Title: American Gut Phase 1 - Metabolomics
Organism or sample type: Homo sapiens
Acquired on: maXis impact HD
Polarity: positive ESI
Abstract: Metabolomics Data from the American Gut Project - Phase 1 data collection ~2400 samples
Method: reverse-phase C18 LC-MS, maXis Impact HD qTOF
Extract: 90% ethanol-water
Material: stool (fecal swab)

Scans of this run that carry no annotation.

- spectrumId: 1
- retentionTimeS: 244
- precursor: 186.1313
MZ | Height
75.0256 | 57
77.0040 | 83
85.1024 | 100
89.0425 | 97
93.0383 | 57
95.0160 | 92
99.0614 | 109
105.0718 | 49
127.0926 | 223
135.0830 | 63
140.9960 | 57
145.1045 | 249
163.1125 | 999
163.9422 | 86
164.1132 | 54
165.1296 | 80
166.9624 | 112
167.1334 | 63
181.1256 | 492
186.1324 | 198

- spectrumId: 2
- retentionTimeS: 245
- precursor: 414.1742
MZ | Height
86.0944 | 26
128.1117 | 31
154.1571 | 32
166.0665 | 25
167.8342 | 28
174.0913 | 28
195.0295 | 31
225.0543 | 28
228.2044 | 37
240.1636 | 26
256.0347 | 40
268.0877 | 32
281.1955 | 32
284.0731 | 94
285.0816 | 166
286.0324 | 36
286.2107 | 26
287.0849 | 31
300.1669 | 29
312.2669 | 32
328.0080 | 32
339.2190 | 39
349.2157 | 29
352.1801 | 55
355.1149 | 30
355.7273 | 37
394.3009 | 35
414.1744 | 999

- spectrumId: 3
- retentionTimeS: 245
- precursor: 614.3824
MZ | Height
80.0535 | 209
89.0575 | 218
124.0821 | 430
129.0547 | 148
133.0851 | 999
144.0794 | 254
146.0999 | 125
155.1107 | 215
166.0905 | 190
168.1030 | 129
177.1122 | 736
188.1019 | 170
190.1196 | 173
204.9797 | 154
210.1192 | 180
211.1071 | 116
221.1377 | 151
241.1137 | 125
243.1485 | 235
254.1479 | 218
256.1720 | 116
263.8108 | 116
265.1587 | 177
279.8117 | 116
285.1515 | 125
331.1653 | 129
353.2170 | 218
614.3757 | 135

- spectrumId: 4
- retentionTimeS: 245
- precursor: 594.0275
MZ | Height
80.0485 | 96
89.0586 | 900
90.0637 | 126
102.0697 | 300
107.0713 | 117
114.0598 | 96
117.0942 | 111
124.0802 | 174
133.0875 | 999
134.0926 | 117
165.0804 | 102
168.1044 | 96
175.0967 | 96
177.1142 | 258
188.1017 | 153
221.1371 | 447
232.1257 | 111
265.1841 | 129
318.2248 | 123
336.2242 | 96
430.2340 | 105
460.2954 | 126
473.9186 | 99
513.2318 | 126
531.1896 | 123
551.3868 | 105
591.3223 | 111
592.3760 | 99

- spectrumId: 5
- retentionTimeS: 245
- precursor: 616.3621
MZ | Height
89.0590 | 496
113.0569 | 241
133.0861 | 999
146.0939 | 306
177.1130 | 729
210.1190 | 317
212.9173 | 620
225.9249 | 251
243.9403 | 416
244.9303 | 310
245.9385 | 613
246.9207 | 354
247.9295 | 416
248.9167 | 390
254.9254 | 284
269.9418 | 467
274.9327 | 387
287.9454 | 361
290.9314 | 277
309.9501 | 419
331.9559 | 434
411.9884 | 401
413.9727 | 259
475.9904 | 558
477.9835 | 281
540.0176 | 266
614.6825 | 292
616.3539 | 314

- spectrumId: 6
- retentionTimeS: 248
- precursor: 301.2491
MZ | Height
77.0044 | 46
84.0799 | 216
85.0847 | 54
85.0996 | 51
101.1045 | 36
113.0585 | 38
127.0347 | 43
129.1048 | 158
130.0871 | 74
147.1074 | 65
148.1175 | 57
163.0348 | 41
194.9357 | 55
194.9781 | 44
233.9715 | 43
238.2179 | 39
254.0933 | 57
256.1383 | 47
259.0893 | 47
266.1842 | 47
269.1890 | 36
276.7025 | 54
278.1257 | 65
278.1517 | 55
285.2115 | 47
291.2401 | 62
295.0190 | 39
301.2465 | 999

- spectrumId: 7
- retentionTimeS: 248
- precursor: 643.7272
MZ | Height
89.0593 | 999
95.0483 | 109
102.0635 | 115
124.0796 | 142
133.0876 | 333
166.0811 | 142
177.1116 | 369
187.0862 | 96
190.1222 | 185
210.1219 | 224
221.1471 | 152
223.0870 | 102
243.1529 | 99
276.1568 | 122
292.8594 | 132
328.8469 | 132
329.0301 | 119
329.8900 | 135
341.6606 | 99
427.1731 | 112
481.2652 | 96
518.0095 | 96
536.6163 | 105
596.3920 | 99
599.6875 | 135
602.0377 | 152
640.3405 | 162
641.4031 | 129

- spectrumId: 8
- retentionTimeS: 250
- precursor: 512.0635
MZ | Height
80.0554 | 575
87.0428 | 153
89.0589 | 999
102.0673 | 211
124.0813 | 416
133.0680 | 92
133.0856 | 439
144.0739 | 133
146.0885 | 156
155.1020 | 98
168.1085 | 90
175.1005 | 139
177.1158 | 292
178.1232 | 139
199.1252 | 104
221.1093 | 107
223.1225 | 144
236.1276 | 92
273.8307 | 104
280.1554 | 101
281.1630 | 118
287.2092 | 92
313.1205 | 127
315.7112 | 92
432.3370 | 92
458.2799 | 92
509.2295 | 121
509.3180 | 110

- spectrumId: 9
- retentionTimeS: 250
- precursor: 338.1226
MZ | Height
95.0476 | 69
113.0514 | 319
127.0359 | 167
128.0390 | 75
130.0624 | 98
151.9807 | 81
168.1719 | 78
191.1035 | 107
194.0969 | 75
238.0490 | 89
238.0675 | 134
251.0786 | 737
252.0810 | 98
254.1244 | 81
263.0812 | 72
269.0901 | 483
277.2124 | 72
291.7399 | 86
294.1437 | 104
295.1724 | 83
305.6926 | 78
313.6777 | 92
320.0730 | 72
320.1136 | 280
321.0551 | 72
321.1111 | 116
336.1925 | 86
338.1179 | 999

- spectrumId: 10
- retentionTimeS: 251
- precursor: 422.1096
MZ | Height
89.0603 | 36
137.0192 | 45
139.0332 | 107
140.0411 | 36
141.0092 | 63
144.0716 | 49
148.0748 | 38
175.1279 | 59
190.9607 | 37
199.0533 | 336
215.0474 | 37
219.0453 | 44
224.0647 | 154
233.1764 | 36
265.0208 | 56
271.1896 | 37
275.0439 | 63
291.2177 | 36
293.0658 | 38
329.1670 | 36
353.0754 | 999
354.0786 | 63
355.0688 | 47
359.2695 | 44
404.2774 | 55
414.7727 | 37
420.2260 | 52
422.1128 | 377

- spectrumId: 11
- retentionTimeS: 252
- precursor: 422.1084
MZ | Height
79.0015 | 114
112.0890 | 117
113.0165 | 103
117.0885 | 307
127.0352 | 327
139.0308 | 162
151.1090 | 124
160.1186 | 114
175.1277 | 214
176.1415 | 100
187.1227 | 96
194.1072 | 103
195.9738 | 138
197.1214 | 117
199.0536 | 830
200.0678 | 103
207.0608 | 127
224.0632 | 155
240.1109 | 148
282.8751 | 121
283.9510 | 117
332.7172 | 100
353.0748 | 999
354.0814 | 238
362.8418 | 121
404.2866 | 131
414.3659 | 96
422.1105 | 534

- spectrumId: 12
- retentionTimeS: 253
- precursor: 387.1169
MZ | Height
81.0688 | 75
99.0431 | 82
124.0629 | 59
146.0652 | 82
149.1291 | 64
154.0984 | 71
155.0899 | 66
168.0765 | 64
177.1092 | 78
211.1774 | 54
239.0851 | 68
239.2110 | 54
269.1404 | 87
273.1932 | 92
299.9368 | 54
302.6862 | 61
326.0866 | 59
330.1468 | 73
332.2066 | 61
343.1153 | 54
359.0831 | 64
365.0005 | 78
368.7617 | 75
371.2458 | 73
376.9937 | 87
379.1785 | 85
385.2513 | 68
387.1182 | 999

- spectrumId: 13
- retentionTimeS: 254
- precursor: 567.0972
MZ | Height
80.0547 | 288
89.0586 | 630
102.0670 | 404
117.0866 | 160
124.0814 | 601
133.0869 | 999
142.0946 | 86
144.0737 | 138
146.0950 | 301
155.0978 | 560
166.0891 | 217
168.1050 | 110
177.1131 | 806
188.1026 | 173
199.1014 | 143
199.1229 | 233
210.1154 | 123
212.1334 | 211
221.1356 | 206
232.1327 | 169
243.1547 | 312
276.1702 | 116
293.1416 | 86
309.1813 | 92
331.2029 | 140
395.7263 | 116
507.6679 | 86
564.3886 | 132

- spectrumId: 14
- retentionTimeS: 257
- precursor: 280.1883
MZ | Height
86.0977 | 85
120.0862 | 111
135.1145 | 70
148.1195 | 53
151.0711 | 62
164.0779 | 114
174.8961 | 62
176.1396 | 82
177.0241 | 94
177.1366 | 67
179.1450 | 62
193.1205 | 97
195.1421 | 62
204.9727 | 88
207.0827 | 120
210.1769 | 62
215.0123 | 64
218.0397 | 53
227.1890 | 82
237.0800 | 76
249.1152 | 94
250.9704 | 103
254.1787 | 97
261.0301 | 82
264.1605 | 73
272.7151 | 62
278.1895 | 59
280.1883 | 999

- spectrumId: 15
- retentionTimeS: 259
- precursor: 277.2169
MZ | Height
77.0384 | 63
83.0857 | 88
93.0677 | 91
94.0749 | 135
97.0654 | 128
99.0756 | 66
105.0699 | 175
107.0701 | 75
123.1151 | 85
126.1282 | 69
135.1108 | 160
147.1154 | 88
151.1122 | 78
156.1748 | 91
159.1159 | 91
161.1382 | 106
163.1526 | 97
165.1262 | 119
171.1105 | 91
174.0601 | 81
184.9933 | 75
198.0879 | 106
205.0082 | 78
213.9170 | 88
217.1648 | 103
231.1791 | 100
251.1480 | 103
277.2178 | 999

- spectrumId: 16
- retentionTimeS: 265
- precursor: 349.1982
MZ | Height
82.0407 | 71
82.0717 | 105
105.0696 | 68
109.0662 | 65
125.0896 | 92
128.0703 | 80
155.0001 | 68
159.0885 | 102
184.0795 | 68
187.1088 | 68
189.1124 | 68
193.1608 | 133
213.1468 | 89
245.0224 | 71
252.0404 | 111
263.0742 | 74
270.8768 | 114
281.0857 | 151
282.1111 | 102
288.9837 | 74
294.2141 | 83
314.1814 | 86
316.1610 | 117
323.1203 | 74
325.8979 | 68
329.2091 | 111
341.2335 | 111
349.1998 | 999

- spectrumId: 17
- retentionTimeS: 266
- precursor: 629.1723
MZ | Height
80.0541 | 187
87.0415 | 190
89.0604 | 644
102.0677 | 212
124.0817 | 300
131.0683 | 115
133.0868 | 999
146.0889 | 174
155.1014 | 342
161.1203 | 101
175.0963 | 108
177.1108 | 792
190.1146 | 93
199.1236 | 300
208.1425 | 95
221.1352 | 121
233.7857 | 86
243.1541 | 183
245.1249 | 86
254.1522 | 135
265.1659 | 139
332.1821 | 97
359.7114 | 86
365.1741 | 99
368.2367 | 95
371.2266 | 93
507.2661 | 108
595.3344 | 115

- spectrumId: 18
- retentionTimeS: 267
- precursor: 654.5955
MZ | Height
80.0544 | 250
87.0451 | 168
89.0580 | 457
102.0667 | 182
111.0739 | 219
124.0810 | 505
133.0870 | 999
146.0949 | 382
166.0891 | 295
177.1102 | 668
188.1033 | 143
192.1206 | 107
199.1232 | 320
201.1105 | 126
243.1505 | 154
281.1602 | 132
298.1675 | 140
301.1547 | 115
313.1675 | 118
314.9216 | 109
400.8426 | 104
441.2893 | 123
483.0823 | 104
493.2952 | 107
563.3332 | 118
613.3310 | 163
651.7383 | 109
651.9626 | 104

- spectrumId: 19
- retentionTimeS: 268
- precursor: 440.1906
MZ | Height
119.0607 | 77
119.0831 | 69
141.0917 | 80
193.2334 | 83
252.9276 | 72
265.1983 | 72
266.2160 | 69
271.0775 | 85
282.1850 | 77
295.2233 | 131
296.0779 | 69
304.2298 | 75
317.7340 | 77
319.0707 | 96
320.1913 | 107
324.1252 | 104
328.7313 | 75
350.1364 | 72
351.2015 | 75
359.1904 | 72
359.2420 | 93
421.2985 | 77
423.2467 | 110
424.2732 | 174
425.3350 | 88
437.1776 | 96
438.2924 | 110
440.1902 | 999

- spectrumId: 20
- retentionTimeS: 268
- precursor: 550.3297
MZ | Height
80.0546 | 438
87.0424 | 237
89.0597 | 999
102.0668 | 556
107.0721 | 97
111.0757 | 99
121.0726 | 110
124.0810 | 517
133.0842 | 848
144.0751 | 253
146.0943 | 352
152.0735 | 104
166.0705 | 136
168.1085 | 141
175.0961 | 214
177.1109 | 730
179.1186 | 99
183.1426 | 133
210.1158 | 188
219.1217 | 128
221.1372 | 172
255.0595 | 99
265.1699 | 115
283.1790 | 117
303.1958 | 102
440.2601 | 99
547.3521 | 112
548.3045 | 130

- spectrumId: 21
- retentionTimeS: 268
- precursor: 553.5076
MZ | Height
80.0540 | 202
87.0460 | 186
89.0607 | 779
102.0686 | 150
111.0761 | 156
120.0722 | 91
124.0812 | 537
133.0869 | 999
146.0938 | 147
154.0931 | 77
155.1010 | 143
166.0913 | 95
168.1053 | 186
175.0979 | 174
177.1099 | 546
178.1121 | 79
188.1059 | 134
199.1245 | 376
219.1253 | 168
221.1360 | 184
233.1364 | 79
254.1498 | 127
259.1579 | 84
276.1581 | 91
286.7580 | 104
309.1787 | 95
359.2027 | 170
525.2733 | 84

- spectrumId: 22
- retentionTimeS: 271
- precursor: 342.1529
MZ | Height
89.0088 | 56
133.0135 | 54
135.0810 | 72
155.1059 | 77
155.1455 | 87
159.0086 | 74
173.0033 | 80
181.1229 | 56
190.0442 | 80
198.1391 | 67
212.0445 | 128
212.1466 | 59
229.1602 | 54
240.9770 | 77
249.0792 | 100
256.0499 | 154
270.9045 | 56
271.0837 | 69
284.0756 | 226
285.0785 | 365
288.1552 | 69
303.8002 | 82
317.3822 | 62
323.1081 | 77
323.7422 | 67
331.7386 | 64
340.2840 | 100
342.1495 | 999

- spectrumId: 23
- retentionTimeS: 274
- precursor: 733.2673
MZ | Height
89.0585 | 55
124.0809 | 76
149.1372 | 74
159.0086 | 74
177.1117 | 65
180.1332 | 83
186.1472 | 67
193.0480 | 88
211.1346 | 78
219.0703 | 58
234.1234 | 55
271.0105 | 74
273.1099 | 55
313.1786 | 62
369.2077 | 83
370.1922 | 58
385.0900 | 78
386.1057 | 62
387.2141 | 69
422.1871 | 67
429.4432 | 78
445.9798 | 67
495.3000 | 106
503.2091 | 106
630.3994 | 72
657.3228 | 76
729.6998 | 65
733.2657 | 999

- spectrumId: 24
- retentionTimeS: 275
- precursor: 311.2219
MZ | Height
81.0745 | 60
95.0830 | 56
111.0800 | 317
134.0992 | 65
137.0981 | 136
151.1053 | 121
151.1454 | 56
160.1175 | 78
163.1036 | 58
165.0824 | 65
173.1250 | 56
177.1286 | 99
189.1111 | 67
193.0983 | 67
221.1228 | 88
251.1654 | 63
259.1402 | 134
264.1174 | 58
273.1728 | 69
275.2058 | 88
278.1599 | 58
285.2096 | 58
293.2124 | 999
294.2129 | 125
300.6883 | 65
302.1174 | 69
309.1301 | 311
311.2259 | 600

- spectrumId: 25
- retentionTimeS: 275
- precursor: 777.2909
MZ | Height
89.0502 | 45
131.0701 | 43
134.0856 | 42
147.1212 | 39
152.0418 | 32
157.1041 | 37
193.0495 | 66
208.1408 | 40
221.1381 | 135
235.8167 | 36
263.8026 | 45
332.2134 | 33
381.2029 | 32
385.0924 | 70
386.0990 | 47
397.2349 | 32
492.9854 | 37
493.2955 | 34
539.3727 | 36
599.1391 | 33
605.3017 | 44
623.0781 | 38
641.0093 | 37
680.7141 | 37
757.5889 | 48
773.9285 | 33
775.3641 | 44
777.2953 | 999

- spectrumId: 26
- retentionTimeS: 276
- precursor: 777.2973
MZ | Height
89.0597 | 73
133.0850 | 64
155.1044 | 103
166.0860 | 75
170.8576 | 59
236.0167 | 59
275.1258 | 66
298.1750 | 59
322.1180 | 59
324.9931 | 62
333.1978 | 64
337.1413 | 87
355.8297 | 105
386.0927 | 73
387.1004 | 64
420.8534 | 73
437.2320 | 64
467.5247 | 66
515.2286 | 64
583.2721 | 62
609.3724 | 69
613.3234 | 98
614.9979 | 59
634.3297 | 59
724.1117 | 64
730.9019 | 78
774.9221 | 94
777.3034 | 999

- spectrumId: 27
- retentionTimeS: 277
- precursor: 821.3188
MZ | Height
89.0610 | 44
132.0728 | 54
168.1115 | 81
178.1192 | 49
202.0360 | 47
215.0298 | 50
217.1004 | 45
270.1176 | 42
311.1852 | 42
319.1311 | 60
327.1988 | 49
330.2123 | 42
331.1374 | 45
342.0689 | 49
345.0257 | 67
350.7412 | 63
385.0847 | 57
386.0957 | 42
420.2432 | 42
453.2802 | 52
463.2570 | 50
497.9993 | 44
507.9301 | 42
511.2310 | 52
665.8373 | 44
817.3641 | 93
819.3323 | 54
821.3210 | 999

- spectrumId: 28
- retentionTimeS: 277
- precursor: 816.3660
MZ | Height
87.0440 | 98
133.0847 | 119
188.0990 | 82
215.0324 | 125
219.0622 | 95
237.0672 | 89
254.1410 | 89
259.0587 | 73
287.2613 | 79
364.1866 | 76
383.1748 | 76
385.0932 | 999
386.0931 | 220
393.0878 | 101
424.1893 | 76
429.1165 | 229
457.1837 | 79
473.1409 | 95
478.0661 | 82
546.1008 | 101
624.1512 | 89
704.9809 | 79
733.8324 | 76
752.5336 | 89
787.4849 | 82
798.0577 | 119
799.3486 | 226
816.3675 | 538

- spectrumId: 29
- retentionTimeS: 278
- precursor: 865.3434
MZ | Height
123.0238 | 57
133.0862 | 51
215.0317 | 59
237.0927 | 103
253.0025 | 45
291.1330 | 49
334.8696 | 72
368.7784 | 68
427.2712 | 51
429.1171 | 152
431.3284 | 43
445.0197 | 59
457.1676 | 43
466.3170 | 49
474.1447 | 64
506.6711 | 43
563.4631 | 49
650.3714 | 47
689.2310 | 53
705.1545 | 43
734.3470 | 45
737.3514 | 43
749.4166 | 45
749.7395 | 53
779.1226 | 49
861.4275 | 98
862.3877 | 66
865.3421 | 999

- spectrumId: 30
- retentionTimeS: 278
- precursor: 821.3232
MZ | Height
86.0950 | 99
133.0852 | 178
141.0621 | 74
154.1424 | 99
157.0963 | 85
199.0924 | 125
297.0996 | 91
333.0581 | 74
335.2187 | 133
360.0845 | 79
386.1017 | 79
403.2069 | 79
429.1247 | 79
467.2344 | 110
492.1851 | 76
528.2048 | 96
532.2816 | 79
555.6542 | 102
569.1966 | 74
587.0098 | 76
604.8394 | 79
727.0389 | 96
731.7329 | 79
733.2184 | 85
733.8010 | 133
814.5146 | 79
818.9164 | 76
821.3176 | 999

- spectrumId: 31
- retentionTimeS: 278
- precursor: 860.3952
MZ | Height
87.0450 | 140
89.0588 | 442
136.0282 | 96
149.0227 | 114
193.0494 | 103
195.0081 | 136
196.8977 | 92
212.9961 | 159
215.0307 | 100
309.1978 | 92
353.2464 | 129
359.0755 | 151
385.0954 | 999
386.0905 | 221
429.1176 | 288
431.1369 | 125
436.7215 | 129
438.2270 | 103
445.2632 | 111
473.2033 | 96
522.2455 | 136
528.7660 | 92
558.3841 | 92
645.2299 | 103
794.7346 | 114
856.9094 | 100
857.4745 | 118
860.3856 | 453

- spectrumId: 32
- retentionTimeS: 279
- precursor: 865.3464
MZ | Height
117.0856 | 43
133.0859 | 158
136.9265 | 45
150.0173 | 47
193.0484 | 65
200.1318 | 66
239.0848 | 48
259.9915 | 45
273.0975 | 52
322.0580 | 77
345.2174 | 48
363.2524 | 66
379.1365 | 52
385.0974 | 113
431.9138 | 47
531.9171 | 47
682.8970 | 52
687.3756 | 48
688.0696 | 50
750.8427 | 82
769.3652 | 52
820.2333 | 45
821.1270 | 95
861.3985 | 70
862.3995 | 79
863.3387 | 45
863.4116 | 54
865.3511 | 999

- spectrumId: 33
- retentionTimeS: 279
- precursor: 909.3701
MZ | Height
133.0850 | 68
159.1063 | 57
237.0788 | 73
249.1156 | 68
324.1416 | 64
339.0742 | 77
342.0735 | 66
352.1110 | 64
373.0145 | 77
385.0878 | 84
386.1024 | 125
387.0919 | 55
419.2290 | 55
453.0545 | 66
459.1367 | 59
473.1531 | 71
510.2446 | 57
598.6458 | 57
625.0755 | 57
673.1805 | 64
699.6435 | 61
702.2114 | 57
786.0486 | 59
808.9665 | 66
891.7015 | 77
905.4035 | 59
906.4117 | 96
909.3735 | 999

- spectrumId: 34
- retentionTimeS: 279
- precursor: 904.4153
MZ | Height
133.0814 | 326
182.0652 | 200
187.1010 | 180
190.0021 | 153
227.1770 | 200
267.1706 | 166
331.1180 | 200
369.1557 | 240
371.1564 | 166
385.0975 | 999
386.0923 | 426
388.1091 | 213
400.1397 | 166
429.1127 | 553
431.1268 | 206
473.1535 | 160
513.1514 | 226
514.3030 | 186
585.0447 | 233
597.0797 | 226
744.3563 | 220
745.8301 | 180
787.4078 | 173
824.4426 | 240
842.0192 | 173
874.3015 | 160
901.4271 | 260
904.4105 | 946

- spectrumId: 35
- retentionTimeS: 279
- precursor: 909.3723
MZ | Height
107.0696 | 81
127.1532 | 70
154.0500 | 76
175.1118 | 103
258.2241 | 70
261.1966 | 84
295.1372 | 95
348.9881 | 70
385.0946 | 87
386.0915 | 138
435.2592 | 79
469.2363 | 70
491.0916 | 87
536.6570 | 73
542.2260 | 79
579.1299 | 81
582.9363 | 108
620.9197 | 76
622.0511 | 73
649.2559 | 73
753.6758 | 84
812.2985 | 70
826.0387 | 84
857.0366 | 79
905.3539 | 84
905.4388 | 84
906.4077 | 108
909.3715 | 999

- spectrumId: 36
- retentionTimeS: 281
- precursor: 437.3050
MZ | Height
95.0821 | 90
105.0703 | 102
107.0838 | 72
119.0841 | 69
123.0508 | 159
124.0630 | 78
141.0650 | 75
155.1186 | 111
160.1182 | 75
177.1245 | 69
182.0731 | 78
192.9339 | 102
199.0639 | 99
252.1192 | 72
265.1965 | 102
275.0995 | 72
280.1836 | 90
292.2314 | 93
304.0711 | 78
340.8040 | 78
353.0516 | 81
354.2782 | 126
408.2282 | 87
420.3176 | 93
434.2160 | 96
435.2228 | 78
435.2697 | 75
437.3041 | 999

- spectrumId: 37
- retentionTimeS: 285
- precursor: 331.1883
MZ | Height
86.0578 | 140
102.0604 | 88
106.0703 | 123
128.0583 | 84
140.9986 | 104
147.1250 | 104
157.0806 | 97
173.1207 | 110
179.1436 | 84
189.0898 | 88
211.1512 | 94
213.1481 | 91
236.1228 | 94
245.1234 | 91
246.1847 | 88
247.1681 | 88
251.0794 | 91
277.2159 | 250
279.2290 | 250
294.2230 | 107
301.2318 | 94
309.7155 | 120
313.6628 | 114
324.2406 | 84
329.1198 | 94
329.1528 | 114
329.2598 | 198
331.1865 | 999

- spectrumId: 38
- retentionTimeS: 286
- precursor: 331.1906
MZ | Height
85.0846 | 89
99.0815 | 95
119.0048 | 65
129.1061 | 77
130.0886 | 95
137.1311 | 110
142.0676 | 65
153.9915 | 65
155.0986 | 68
163.1143 | 80
169.1194 | 86
175.1032 | 92
209.9398 | 125
215.1046 | 68
215.9792 | 68
225.0430 | 89
260.1219 | 83
273.1061 | 95
275.2101 | 68
276.1033 | 130
277.2150 | 142
279.2448 | 107
280.2176 | 110
285.2330 | 77
295.2328 | 107
313.7755 | 86
329.1562 | 80
331.1924 | 999

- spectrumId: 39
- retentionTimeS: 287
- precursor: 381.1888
MZ | Height
93.0677 | 96
115.0620 | 163
138.0525 | 109
164.0434 | 86
177.1320 | 80
183.0807 | 90
197.1575 | 77
198.1898 | 112
226.1349 | 122
247.9386 | 90
248.9189 | 77
249.2064 | 80
254.1857 | 90
257.1656 | 90
262.2158 | 163
275.0027 | 106
295.1378 | 96
308.2202 | 93
318.2108 | 77
321.1685 | 141
333.1733 | 93
352.9895 | 93
362.2458 | 93
363.2275 | 96
374.3072 | 112
378.0174 | 135
379.2926 | 291
381.1906 | 999

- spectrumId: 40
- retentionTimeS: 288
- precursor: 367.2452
MZ | Height
112.1178 | 47
117.0628 | 45
123.1218 | 43
165.0477 | 62
171.0302 | 54
179.1066 | 105
199.0410 | 60
199.1796 | 54
207.1305 | 39
209.1203 | 41
210.0956 | 39
216.1676 | 45
220.1090 | 43
235.1265 | 47
236.1308 | 45
240.1791 | 74
248.2018 | 45
250.1120 | 116
264.9787 | 56
274.1798 | 45
279.1787 | 60
285.0813 | 41
289.0175 | 74
306.1852 | 56
348.2862 | 99
352.2528 | 56
365.2617 | 91
367.2454 | 999

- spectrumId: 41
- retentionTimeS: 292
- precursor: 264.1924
MZ | Height
93.0683 | 36
103.0579 | 34
121.0647 | 999
122.0708 | 36
125.0696 | 42
127.1136 | 39
138.0943 | 167
139.0887 | 31

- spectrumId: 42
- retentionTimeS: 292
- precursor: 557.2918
MZ | Height
81.0475 | 75
95.0867 | 65
105.0737 | 56
122.0271 | 90
169.1484 | 60
187.1394 | 54
203.0499 | 54
215.1246 | 69
217.1062 | 56
221.0646 | 58
223.1483 | 69
252.1736 | 60
257.0439 | 67
258.0475 | 65
291.2126 | 56
293.1211 | 100
295.9134 | 56
356.2399 | 56
372.2162 | 58
428.2932 | 69
437.0871 | 65
451.7685 | 60
501.3309 | 79
520.1883 | 63
534.3284 | 65
541.3997 | 92
554.6278 | 90
557.2924 | 999

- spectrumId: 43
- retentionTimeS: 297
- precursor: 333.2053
MZ | Height
97.1006 | 101
99.0791 | 108
109.0943 | 84
111.1179 | 91
120.0587 | 131
133.1034 | 94
140.1107 | 87
141.9584 | 54
155.0466 | 61
169.1230 | 87
174.1181 | 77
219.1080 | 64
220.0871 | 98
243.2139 | 91
251.2393 | 77
253.2101 | 67
261.0376 | 71
261.2203 | 81
266.9283 | 67
273.0744 | 77
275.7314 | 74
279.2333 | 229
284.2232 | 98
302.2192 | 87
308.7066 | 104
317.7462 | 192
331.2136 | 64
333.2037 | 999

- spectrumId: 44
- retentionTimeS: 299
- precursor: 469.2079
MZ | Height
125.1007 | 47
143.0682 | 50
147.1194 | 168
147.1448 | 56
180.0910 | 41
194.0664 | 39
209.0402 | 47
227.0925 | 55
227.1772 | 38
261.0402 | 38
273.1042 | 36
275.1890 | 89
276.0482 | 41
281.1087 | 52
282.2143 | 41
294.0390 | 45
303.1618 | 55
349.1598 | 61
359.2253 | 42
389.2968 | 49
409.1827 | 133
441.8408 | 41
447.1824 | 38
462.2798 | 52
466.3193 | 41
467.1463 | 39
467.2637 | 96
469.2043 | 999

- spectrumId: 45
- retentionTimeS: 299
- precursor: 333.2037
MZ | Height
86.0946 | 33
113.0963 | 48
129.1026 | 46
133.0998 | 34
135.0069 | 38
161.1328 | 32
167.1475 | 33
169.1234 | 69
175.0970 | 29
183.1386 | 28
185.0768 | 28
205.1553 | 29
212.2309 | 28
227.1932 | 31
258.0559 | 28
258.1819 | 28
265.2715 | 33
269.1076 | 41
275.2010 | 73
278.2179 | 46
279.2372 | 83
296.2358 | 47
297.2037 | 34
314.1516 | 28
316.2210 | 34
323.2527 | 38
331.2052 | 33
333.2026 | 999

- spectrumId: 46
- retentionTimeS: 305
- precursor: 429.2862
MZ | Height
128.0703 | 110
130.0881 | 120
133.0624 | 323
149.1344 | 76
170.0312 | 110
174.9791 | 76
177.1424 | 96
188.1438 | 106
190.1580 | 100
196.1223 | 79
222.1863 | 93
237.1092 | 89
256.1947 | 117
261.2312 | 103
265.1740 | 89
285.1939 | 79
291.2683 | 86
309.2390 | 148
331.2358 | 82
350.1582 | 79
366.1982 | 82
384.2563 | 79
387.2236 | 82
391.1602 | 96
402.7516 | 79
409.3377 | 113
427.7685 | 82
429.2825 | 999

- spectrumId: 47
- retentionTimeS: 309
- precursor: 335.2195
MZ | Height
138.9862 | 39
147.0598 | 31
155.1090 | 52
171.1420 | 55
176.0610 | 43
204.0761 | 27
242.2521 | 47
260.2103 | 34
265.1416 | 53
266.1660 | 40
291.1769 | 41
302.1526 | 50
305.1621 | 30
306.3481 | 34
312.6687 | 40
313.0437 | 49
315.1856 | 40
316.2634 | 33
317.1027 | 39
317.1981 | 47
318.2848 | 34
327.2432 | 30
333.0095 | 46
333.1297 | 52
333.1567 | 58
333.2051 | 381
333.3324 | 47
335.2213 | 999

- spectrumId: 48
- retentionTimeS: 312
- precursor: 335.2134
MZ | Height
105.0651 | 359
109.1019 | 359
116.0585 | 500
153.0218 | 281
178.0228 | 546
196.2027 | 328
199.1690 | 281
201.0978 | 406
202.0926 | 593
205.1328 | 453
213.1568 | 375
213.9803 | 343
225.0191 | 265
225.1015 | 593
232.2021 | 468
235.0807 | 343
241.1626 | 655
242.2484 | 515
269.2491 | 312
273.1714 | 406
277.1408 | 593
292.8937 | 390
301.2155 | 297
304.7202 | 359
320.2427 | 312
321.6686 | 546
331.9820 | 265
333.2017 | 999

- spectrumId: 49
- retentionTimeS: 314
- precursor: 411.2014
MZ | Height
81.0737 | 94
91.9657 | 109
112.0891 | 103
146.0280 | 100
146.1234 | 94
149.1405 | 125
156.1767 | 94
164.0699 | 84
169.0780 | 106
189.1564 | 119
195.9218 | 87
209.1230 | 106
261.2260 | 115
282.0065 | 87
284.1894 | 84
343.1215 | 94
351.1781 | 390
358.2392 | 97
367.1973 | 122
376.1600 | 94
376.2155 | 84
381.2017 | 119
390.1629 | 87
392.3209 | 134
405.1694 | 97
409.2240 | 343
409.3040 | 165
411.2027 | 999

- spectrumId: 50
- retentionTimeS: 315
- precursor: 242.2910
MZ | Height
85.1010 | 999
131.0817 | 367
155.0652 | 449
179.0853 | 387
215.0802 | 367
218.1277 | 632
223.1558 | 469
228.1768 | 795

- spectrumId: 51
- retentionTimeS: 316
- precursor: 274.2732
MZ | Height
81.0348 | 999
137.0928 | 999
179.1592 | 713
214.9680 | 963
232.1847 | 678
255.2080 | 785
